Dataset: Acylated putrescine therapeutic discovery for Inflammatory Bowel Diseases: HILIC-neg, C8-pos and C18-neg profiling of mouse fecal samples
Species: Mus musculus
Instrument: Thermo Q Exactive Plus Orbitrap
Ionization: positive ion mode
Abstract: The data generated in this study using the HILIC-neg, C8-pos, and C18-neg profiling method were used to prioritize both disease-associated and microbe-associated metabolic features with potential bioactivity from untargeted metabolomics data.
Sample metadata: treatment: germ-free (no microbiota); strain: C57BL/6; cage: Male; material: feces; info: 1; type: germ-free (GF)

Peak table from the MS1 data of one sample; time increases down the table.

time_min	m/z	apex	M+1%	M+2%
5.36	752.619	4.5e5	-	-
5.37	399.326	8.6e5	-	-
5.37	680.987	6.4e5	-	-
5.37	780.634	3.2e5	-	-
5.37	507.363	3.1e5	-	-
5.37	742.563	9.0e5	-	-
5.37	649.471	7.1e5	-	-
5.37	508.376	3.8e5	40	-
5.37	486.294	2.9e5	-	-
5.37	729.606	2.2e5	-	-
5.37	655.487	6.8e5	43	-
5.37	351.229	5.2e5	28	-
5.37	1055.808	2.8e5	64	-
5.37	614.447	2.3e5	-	-
5.38	779.631	6.4e5	-	-
5.38	1081.824	5.0e5	37	-
5.38	379.307	4.4e5	-	-
5.38	270.279	3.8e5	17	-
5.38	366.184	2.6e5	-	-
5.38	355.284	7.2e5	25	-
5.38	650.474	4.6e5	-	-
5.38	337.204	3.5e5	-	-
5.38	427.389	2.7e5	-	-
5.38	645.416	2.1e5	-	-
5.38	430.888	2.1e5	-	-
5.39	713.510	8.4e5	36	-
5.39	378.266	6.4e5	-	-
5.39	923.637	5.3e5	-	-
5.39	305.247	3.9e5	-	-
5.39	918.623	3.7e5	-	-
5.39	636.460	3.1e5	56	-
5.39	681.504	3.0e5	52	-
5.39	393.278	9.8e5	21	-
5.39	404.281	6.6e5	-	-
5.40	943.713	1.0e6	50	22
5.40	622.419	1.0e6	-	-
5.40	320.198	5.7e5	-	-
5.40	337.167	4.6e5	-	-
5.40	712.513	2.3e5	-	-
5.40	337.273	2.3e5	-	-
5.40	917.620	8.2e5	-	-
5.40	419.293	7.7e5	22	-
5.40	349.211	5.6e5	-	-
5.40	418.297	2.5e5	-	-
5.40	942.717	2.1e5	-	-
5.41	378.231	4.4e5	-	-
5.41	421.305	2.4e5	-	-
5.41	392.281	2.4e5	-	-
5.41	336.325	1.2e6	-	-
5.41	379.215	8.7e5	28	-
5.41	450.297	4.9e5	33	-
5.41	739.529	4.8e5	-	-
5.41	432.383	4.7e5	31	-
5.41	351.220	4.1e5	-	-
5.41	263.236	3.9e5	24	-
5.41	365.200	3.9e5	-	-
5.41	401.197	3.2e5	-	-
5.41	365.259	3.0e5	-	-
5.41	639.388	2.1e5	-	-
5.41	627.433	5.7e5	41	-
5.41	372.347	2.2e5	-	-
5.42	924.641	3.4e5	-	-
5.42	372.310	3.1e5	-	-
5.42	247.132	2.3e5	-	-
5.42	337.329	3.3e5	-	-
5.42	761.547	2.7e5	-	-
5.43	527.379	4.9e5	-	-
5.43	537.699	2.6e5	-	-
5.43	689.402	2.6e5	-	-
5.43	421.782	2.3e5	-	-
5.44	387.181	7.6e5	-	-
5.44	356.315	2.5e5	-	-
5.45	393.198	3.3e5	-	-
5.45	497.431	2.8e5	-	-
5.45	504.305	1.0e6	-	-
5.45	308.294	4.7e5	23	-
5.46	526.288	3.1e5	31	-
5.46	438.297	7.4e5	25	-
5.46	273.257	5.2e5	17	-
5.47	505.309	2.4e5	-	-
5.47	394.331	4.4e5	28	-
5.47	558.385	2.6e5	66	-
5.48	394.295	3.4e5	-	-
5.48	567.352	2.9e5	19	-
5.48	455.169	2.4e5	-	-
5.48	573.060	2.1e5	-	-
5.49	558.050	3.1e5	24	-
5.50	566.348	8.9e5	-	-
5.50	385.234	7.6e5	24	-
5.50	449.153	3.2e5	-	-
5.50	572.726	2.6e5	22	-
5.50	537.718	2.5e5	98	-
5.50	552.393	2.1e5	-	-
5.50	523.377	2.5e5	-	-
5.51	775.546	2.3e5	44	-
5.51	494.026	2.3e5	-	-
5.51	508.702	3.4e5	-	-
5.51	754.035	3.1e5	-	-
5.51	321.276	2.4e5	-	-
5.52	405.297	3.0e5	-	-
5.52	493.692	2.8e5	-	-
5.53	508.367	3.6e5	18	-
5.53	509.036	2.1e5	-	-
5.53	479.351	2.0e5	-	-
5.53	296.219	6.1e5	-	-
5.54	424.282	8.8e5	25	-
5.54	250.177	4.6e5	14	-
5.54	523.042	3.4e5	-	-
5.54	753.533	3.3e5	43	-
5.54	732.022	3.3e5	57	-
5.54	723.576	2.1e5	60	-
5.54	709.508	5.2e5	80	-
5.54	687.494	4.7e5	78	-
5.54	458.399	5.9e5	31	-
5.54	348.290	4.4e5	25	-
5.55	383.255	1.1e6	22	6
5.55	697.558	1.1e6	45	11
5.55	369.288	6.1e5	-	-
5.55	731.520	4.3e5	44	-
5.55	479.016	2.1e5	-	-
5.55	288.922	2.1e5	-	-
5.55	580.364	1.1e6	35	8
5.55	249.185	3.8e5	-	-
5.56	711.574	1.0e6	46	13
5.56	356.279	3.8e5	-	-
5.56	402.338	3.8e5	26	-
5.57	376.342	1.0e6	25	-
5.57	253.252	3.3e5	-	-
5.58	761.482	6.3e5	44	15
5.58	393.278	6.2e5	-	-
5.58	665.481	3.1e5	67	-
5.58	431.169	2.7e5	22	-
5.59	325.211	3.9e5	22	-
5.59	435.269	3.6e5	26	-
5.59	421.253	3.4e5	30	-
5.60	374.307	5.4e5	-	-
5.60	572.368	3.4e5	32	-
5.60	369.198	2.1e5	-	-
5.60	412.378	4.1e5	28	-
5.61	851.638	3.1e5	-	-
5.61	379.262	5.9e5	23	-
5.61	356.219	2.3e5	-	-
5.62	341.200	6.1e5	19	-
5.62	404.315	5.8e5	25	-
5.62	377.197	4.9e5	21	-
5.62	807.674	2.4e5	51	-
5.62	324.289	1.2e6	21	-
5.62	573.416	1.1e6	35	5
5.62	355.215	1.1e6	-	-
5.62	327.220	9.0e5	20	-
5.62	329.245	8.4e5	22	-
5.62	278.245	5.5e5	21	-
5.62	371.315	4.6e5	18	35
5.62	641.403	4.0e5	42	-
5.62	598.431	4.0e5	41	-
5.62	635.386	4.0e5	42	-
5.62	845.621	3.8e5	54	-
5.62	354.231	3.1e5	-	-
5.63	351.227	6.8e5	22	-
5.63	313.205	3.4e5	-	-
5.63	393.297	4.8e5	25	-
5.64	491.292	9.5e5	29	-
5.64	328.320	4.4e5	-	-
5.64	350.304	2.6e5	23	-
5.65	490.373	5.5e5	32	-
5.65	513.274	3.5e5	26	-
5.65	257.266	5.1e5	-	-
5.65	492.323	3.6e5	37	-
5.66	256.227	3.3e5	-	-
5.66	577.397	2.7e5	118	-
5.66	370.331	2.6e5	22	-
5.66	475.297	2.4e5	42	-
5.66	368.315	2.1e5	-	-
5.66	309.276	2.1e5	-	-
5.66	377.267	1.2e6	-	-
5.66	315.289	5.8e5	17	-
5.66	243.195	3.3e5	-	-
5.66	353.244	2.7e5	21	-
5.66	259.190	2.1e5	-	-
5.67	266.172	1.0e6	-	-
5.67	771.645	2.2e5	58	-
5.67	221.175	2.1e5	-	-
5.67	250.177	6.6e5	15	-
5.68	334.331	6.2e5	20	-
5.68	542.724	3.0e5	-	-
5.68	592.073	2.4e5	112	-
5.68	669.613	3.3e5	44	-
5.68	557.064	3.2e5	87	-
5.68	571.741	2.2e5	122	-
5.69	424.282	6.5e5	-	-
5.69	456.441	2.4e5	33	-
5.69	418.372	6.2e5	14	-
5.69	348.289	5.5e5	23	-
5.69	362.303	3.4e5	23	-
5.69	513.373	2.9e5	-	-
5.70	527.714	3.9e5	108	-
5.70	343.331	2.9e5	-	-
5.70	622.574	2.8e5	56	-
5.70	406.329	1.2e6	-	-
5.70	542.389	3.9e5	-	-
5.70	804.566	2.1e5	-	-
5.71	636.553	6.4e5	40	10
5.71	322.250	4.7e5	29	12
5.71	566.348	4.0e5	-	-
5.71	760.540	3.0e5	91	-
5.71	498.363	2.2e5	97	-
5.71	738.527	4.2e5	79	-
5.72	513.039	3.2e5	-	-
5.72	407.332	3.2e5	-	-
5.72	715.499	6.8e5	54	-
5.72	449.153	2.9e5	-	-
5.72	783.055	2.5e5	60	-
5.72	606.748	2.3e5	83	-
5.73	296.219	5.7e5	19	-
5.73	288.921	2.4e5	-	-
5.74	782.553	3.3e5	-	-
5.74	664.584	8.7e5	44	14
5.74	591.425	2.6e5	28	-
5.74	717.016	2.2e5	60	-
5.76	457.184	2.7e5	20	-
5.77	425.304	6.5e5	32	-
5.77	334.310	4.8e5	26	-
5.77	591.458	4.2e5	32	-
5.77	538.386	1.1e6	31	8
5.77	569.476	9.2e5	41	10
5.77	496.339	3.1e5	-	-
5.77	695.002	2.4e5	-	-
5.78	379.262	3.5e5	-	-
5.78	693.434	2.5e5	47	-
5.79	305.244	6.5e5	16	-
5.79	395.214	3.4e5	23	-
5.79	389.196	9.6e5	20	-
5.79	381.231	9.3e5	22	-
5.79	609.482	7.1e5	49	-
5.79	367.215	4.7e5	21	-
5.79	353.236	4.5e5	22	-
5.79	631.464	3.4e5	38	-
5.79	403.212	3.2e5	22	-
5.79	380.246	2.9e5	-	-
5.79	566.395	2.2e5	78	-
5.79	885.720	2.2e5	65	-
5.80	508.375	7.9e5	33	-
5.80	374.306	5.3e5	18	-
5.80	929.684	3.9e5	50	19
5.80	975.775	2.8e5	64	-
5.80	406.296	8.0e5	-	-
5.80	421.308	7.9e5	24	-
5.80	923.667	3.3e5	62	-
5.80	686.537	2.8e5	-	-
5.81	719.559	5.1e5	56	-
5.81	339.220	2.7e5	-	-
5.81	420.313	2.1e5	-	-
5.81	711.573	8.5e5	-	-
5.82	567.079	2.2e5	-	-
5.82	430.331	8.6e5	-	-
5.82	597.079	6.7e5	-	-
5.82	983.755	5.4e5	53	-
5.82	747.504	4.5e5	-	-
5.82	355.284	4.3e5	-	-
5.82	961.772	3.9e5	-	-
5.82	694.500	3.5e5	-	-
5.82	764.604	3.2e5	-	-
5.82	591.087	2.7e5	-	-
5.82	797.575	2.3e5	-	-
5.82	833.587	2.3e5	-	-
5.82	626.588	2.1e5	-	-
5.82	685.534	8.0e5	-	-
5.82	782.664	7.3e5	-	-
5.82	508.346	5.6e5	-	-
5.82	712.576	5.3e5	-	-
5.82	399.327	4.6e5	-	-
5.82	779.615	4.6e5	-	-
5.82	488.310	4.3e5	-	-
5.82	469.347	3.6e5	-	-
5.82	513.302	3.6e5	-	-
5.82	597.414	3.5e5	-	-
5.82	620.438	3.2e5	-	-
5.83	595.382	4.2e5	-	-
5.83	359.492	3.4e5	-	-
5.83	510.391	6.6e5	-	-
5.83	376.380	5.4e5	-	-
5.83	611.419	3.8e5	-	-
5.83	561.736	2.9e5	-	-
5.84	1037.824	1.1e6	-	-
5.84	807.590	3.3e5	-	-
5.84	359.138	6.2e5	-	-
5.84	441.337	4.4e5	-	-
5.84	606.098	3.4e5	-	-
5.85	300.289	4.3e5	-	-
5.85	1038.829	7.4e5	-	-
5.86	444.271	5.3e5	-	-
5.86	725.608	5.2e5	-	-
5.87	768.576	1.2e6	-	-
5.87	385.310	1.0e6	-	-
5.87	818.564	8.7e5	-	-
5.88	763.563	7.8e5	-	-
5.88	771.578	7.6e5	-	-
5.88	757.654	4.1e5	-	-
5.88	815.590	8.4e5	66	-
5.89	457.282	9.9e5	-	-
5.89	399.269	7.0e5	-	-
5.91	803.580	8.5e5	-	-
5.91	708.598	1.0e6	-	-
5.91	350.305	7.6e5	-	-
5.91	359.133	6.5e5	-	-
5.91	229.199	5.2e5	-	-
5.91	725.610	5.0e5	-	-
5.91	869.561	4.7e5	-	-
5.92	742.519	5.0e5	-	-
5.92	779.616	3.2e5	-	-
5.92	357.300	2.7e5	-	-
5.92	665.998	3.7e5	-	-
5.93	763.564	4.5e5	-	-
5.93	420.347	3.4e5	-	-
5.93	714.604	3.2e5	-	-
5.93	517.272	2.1e5	-	-
5.93	741.515	7.5e5	-	-
5.93	601.102	4.0e5	-	-
5.93	385.330	3.9e5	-	-
5.93	404.343	3.6e5	-	-
5.93	466.274	2.8e5	-	-
5.94	765.600	1.1e6	-	-
5.94	368.424	7.7e5	-	-
5.94	332.287	7.0e5	-	-
5.94	392.363	5.0e5	-	-
5.94	579.241	3.8e5	-	-
5.94	665.499	3.4e5	-	-
5.94	586.078	2.6e5	-	-
5.94	511.255	8.0e5	-	-
5.94	508.346	7.3e5	48	-
5.94	399.326	4.4e5	-	-
5.94	764.604	3.9e5	-	-
5.94	517.710	3.7e5	-	-
5.94	450.287	3.1e5	-	-
5.94	785.666	3.0e5	-	-
5.94	458.286	2.7e5	-	-
5.95	767.548	3.1e5	-	-
5.95	750.598	2.6e5	-	-
5.95	909.548	2.6e5	-	-
5.95	616.425	3.0e5	-	-
5.95	449.284	1.2e6	-	-
5.95	766.604	4.4e5	45	-
5.96	407.293	1.0e6	-	-
5.96	425.303	5.0e5	-	-
5.96	601.437	3.0e5	-	-
5.96	430.368	3.0e5	-	-
5.96	586.762	2.6e5	-	-
5.96	522.361	2.2e5	-	-
5.96	513.302	5.1e5	-	-
5.96	547.395	2.4e5	-	-
5.97	594.411	4.4e5	-	-
5.97	572.087	2.4e5	-	-
5.97	723.521	2.4e5	-	-
5.99	711.573	8.5e5	45	-
5.99	381.317	3.7e5	-	-
5.99	330.336	2.9e5	-	-
5.99	571.752	2.9e5	-	-
6.00	616.091	2.8e5	-	-
6.00	664.584	2.8e5	-	-
6.00	586.428	2.7e5	-	-
6.00	625.109	2.5e5	-	-
6.01	639.785	2.2e5	-	-
6.03	407.313	3.1e5	-	-
6.03	409.311	2.4e5	-	-
6.05	771.574	9.0e5	50	17
6.05	279.159	5.2e5	19	-
6.05	595.759	3.7e5	87	-
6.05	581.084	3.7e5	-	-
6.05	610.435	3.5e5	94	-
6.05	581.752	2.2e5	-	-
6.05	449.337	7.3e5	28	-
6.05	429.240	4.7e5	26	-
6.06	566.743	3.7e5	-	-
6.06	626.462	6.0e5	40	9
6.06	425.304	3.7e5	32	-
6.06	596.428	2.1e5	-	-
6.07	626.348	2.2e5	-	-
6.07	566.408	3.8e5	29	-
6.07	408.308	9.0e5	-	-
6.07	367.368	4.3e5	28	-
6.07	581.418	3.9e5	-	-
6.07	319.299	2.1e5	29	-
6.09	552.402	1.1e6	30	6
6.09	796.569	2.1e5	-	-
6.09	649.802	2.0e5	90	-
6.09	551.733	3.5e5	86	-
6.11	510.355	2.3e5	36	-
6.11	427.356	2.9e5	29	-
6.11	537.058	2.8e5	84	-
6.11	635.462	2.2e5	60	-
6.12	486.430	3.6e5	40	-
6.13	635.126	2.5e5	20	-
6.13	512.286	2.2e5	-	-
6.13	566.348	2.2e5	-	-
6.14	511.282	6.4e5	-	-
6.14	694.520	3.9e5	76	-
6.14	620.451	2.6e5	86	-
6.14	570.399	2.6e5	-	-
6.15	393.297	7.3e5	26	-
6.15	583.396	4.6e5	-	-
